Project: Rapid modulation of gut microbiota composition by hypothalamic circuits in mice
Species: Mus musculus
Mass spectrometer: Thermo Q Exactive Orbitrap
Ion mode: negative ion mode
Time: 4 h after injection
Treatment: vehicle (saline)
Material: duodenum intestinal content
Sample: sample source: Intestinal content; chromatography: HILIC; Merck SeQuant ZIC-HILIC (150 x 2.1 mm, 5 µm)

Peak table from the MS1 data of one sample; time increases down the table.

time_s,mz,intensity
904,249.9422,3.7e4
904,514.2831,2.9e4
908,90.9812,4.4e5
908,292.1664,1.2e5
908,229.0048,1.1e5
908,154.9199,6.1e4
908,125.0257,6.0e4
908,168.9821,6.0e4
908,267.9523,4.2e4
908,143.0361,3.1e4
908,152.9969,2.9e4
911,102.0205,1.0e5
911,145.0518,9.6e4
911,142.0519,7.9e4
911,187.0985,7.4e4
911,116.9084,3.9e4
911,135.0462,3.4e4
914,359.1838,1.2e5
914,144.0676,7.1e4
914,159.0673,5.3e4
914,243.1713,4.9e4
914,188.9825,3.3e4
914,172.0988,2.9e4
914,390.8701,2.6e4
917,175.0257,2.2e5
917,248.9218,2.1e5
917,136.8643,1.4e5
917,598.3569,8.6e4
917,221.9031,5.2e4
917,146.9245,4.2e4
917,233.9357,3.7e4
917,238.0205,3.6e4
920,324.1678,2.7e5
920,387.1638,1.0e5
920,62.9852,4.1e4
920,125.0006,3.9e4
924,182.9818,1.4e5
924,164.8370,1.4e5
924,182.9973,1.1e5
924,329.2195,9.4e4
